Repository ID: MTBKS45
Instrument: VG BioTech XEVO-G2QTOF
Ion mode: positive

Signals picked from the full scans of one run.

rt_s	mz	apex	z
616	186.979	3.5e2	-
616	100.508	2.7e2	-
616	141.984	4.4e2	-
616	130.050	2.7e2	-
616	186.958	4.6e2	-
617	143.959	2.6e2	-
617	149.991	2.6e2	-
617	126.972	4.1e2	-
617	182.986	5.0e2	-
617	167.999	2.8e2	-
618	223.992	6.6e2	-
618	109.022	2.6e2	-
618	100.511	2.6e2	-
618	140.996	3.4e2	-
618	126.972	4.6e2	-
619	171.152	2.8e2	-
619	156.992	2.9e2	-
619	141.961	2.7e2	-
619	141.986	3.6e2	-
619	143.958	2.9e2	-
619	141.000	3.4e2	-
620	141.958	3.2e2	-
620	205.193	2.7e2	-
621	156.991	3.0e2	-
621	171.149	3.0e2	-
621	186.986	3.6e2	-
621	140.997	3.1e2	-
621	182.989	4.4e2	1
622	141.960	3.4e2	-
622	186.983	6.0e2	-
622	154.990	2.8e2	-
623	279.159	5.8e2	-
623	186.954	2.9e2	-
623	301.143	3.8e2	-
623	149.989	3.1e2	-
623	276.053	3.0e2	-
623	126.970	3.7e2	-
624	141.984	3.8e2	-
624	131.532	3.0e2	-
624	158.956	3.2e2	-
624	171.151	3.0e2	-
624	156.992	3.9e2	-
624	144.982	2.7e2	-
624	141.956	4.0e2	-
624	284.911	2.9e2	-
625	182.985	5.6e2	-
625	301.137	3.4e2	-
625	150.028	2.9e2	-
625	186.988	3.5e2	-
625	178.990	3.2e2	-
625	186.957	3.4e2	-
625	113.014	5.7e2	-
625	140.996	4.9e2	-
625	276.051	3.6e2	-
626	285.167	2.9e2	-
626	150.026	5.2e2	-
626	131.534	3.2e2	-
626	301.146	4.0e2	-
626	126.972	3.7e2	-
626	100.510	2.7e2	-
627	143.959	4.2e2	-
627	182.985	4.9e2	-
627	131.533	3.1e2	-
627	224.990	3.0e2	-
628	154.988	2.7e2	-
629	131.535	3.6e2	-
629	112.520	5.8e2	-
629	110.521	3.3e2	-
629	158.966	2.9e2	-
629	279.158	2.6e2	-
629	186.979	5.3e2	-
630	132.533	2.7e2	-
630	154.964	3.6e2	-
630	178.993	4.0e2	-
630	171.150	4.0e2	-
630	224.991	2.7e2	-
630	141.958	3.7e2	-
630	109.022	2.8e2	-
630	186.956	3.1e2	-
630	182.985	4.5e2	-
630	141.983	4.1e2	-
630	149.988	4.0e2	-
630	153.960	2.6e2	-
630	126.971	3.4e2	-
631	156.990	3.7e2	-
631	143.959	2.8e2	-
632	100.510	2.9e2	-
633	126.972	4.7e2	-
633	168.001	2.8e2	-
633	154.990	2.8e2	-
633	158.961	3.8e2	-
634	149.023	4.9e2	-
634	100.509	2.7e2	-
634	142.991	3.2e2	-
634	131.531	2.6e2	-
634	141.959	4.0e2	-
634	154.972	2.6e2	-
634	182.983	4.1e2	-
635	158.962	4.4e2	-
635	141.982	3.9e2	-
635	154.967	5.1e2	-
635	143.959	3.6e2	-
636	110.522	3.2e2	-
636	137.964	2.9e2	-
636	171.150	2.8e2	-
636	141.985	4.0e2	-
637	183.963	3.0e2	-
637	140.996	5.0e2	-
637	100.509	3.2e2	-
637	144.985	3.1e2	-
637	131.533	3.6e2	-
637	109.522	2.7e2	-
637	132.532	3.0e2	-
637	153.960	2.9e2	-
638	113.020	4.9e2	-
638	143.961	4.0e2	-
638	126.972	3.2e2	-
638	284.915	2.8e2	-
638	186.958	3.2e2	-
639	178.991	2.9e2	-
639	154.967	6.1e2	-
639	141.983	4.7e2	-
639	156.991	3.4e2	-
639	224.991	3.4e2	-
639	142.991	3.2e2	-
640	153.961	2.8e2	-
640	201.976	2.8e2	-
640	131.531	3.3e2	-
640	182.983	3.5e2	-
641	156.993	3.1e2	-
641	154.968	3.5e2	-
641	178.993	3.0e2	-
641	149.024	3.9e2	-
642	182.986	4.2e2	-
642	224.992	3.5e2	-
642	126.974	3.2e2	-
642	112.519	4.6e2	-
643	154.994	3.3e2	-
643	183.963	3.0e2	-
643	149.023	3.6e2	-
644	186.980	3.9e2	-
644	224.990	3.5e2	1
644	195.998	4.7e2	-
645	131.534	3.2e2	-
645	113.017	5.1e2	-
645	186.958	2.7e2	-
645	186.988	3.4e2	-
645	140.996	2.9e2	-
645	158.962	4.3e2	-
646	195.995	5.0e2	-
646	154.991	2.7e2	-
646	110.520	4.1e2	-
646	182.987	3.8e2	-
647	126.973	3.6e2	-
647	182.984	2.9e2	-
647	182.964	4.7e2	-
647	139.991	4.2e2	-
647	195.991	3.4e2	-
648	149.022	3.2e2	-
648	186.978	2.7e2	-
648	141.959	3.1e2	-
649	110.521	4.0e2	-
649	171.150	3.8e2	-
649	195.992	3.8e2	-
650	279.101	2.9e2	-
650	186.982	3.7e2	-
650	139.988	5.3e2	-
650	182.985	3.2e2	-
651	140.995	2.7e2	-
651	550.424	5.8e2	1
651	279.090	3.2e2	-
652	338.337	3.3e2	-
652	139.985	3.0e2	-
652	368.426	4.6e2	-
652	550.434	4.6e2	-
652	187.128	3.3e2	-
652	551.435	2.8e2	-
653	354.284	4.6e2	-
653	279.158	3.0e2	-
653	282.280	3.2e2	-
653	284.914	4.8e2	-
653	655.278	2.9e2	-
654	571.601	4.5e2	-
654	113.017	3.2e2	-
654	338.342	5.1e2	-
654	174.126	2.8e2	-
654	282.220	2.6e2	-
654	693.628	5.6e2	1
654	640.285	4.9e2	-
654	182.962	3.9e2	-
654	458.350	3.2e2	-
654	219.178	3.5e2	-
654	214.093	2.9e2	-
654	329.160	5.7e2	1
654	570.456	4.1e2	-
654	404.234	2.8e2	-
654	196.068	3.5e2	-
654	136.018	2.6e2	-
654	391.288	3.8e2	1
655	329.157	4.6e2	-
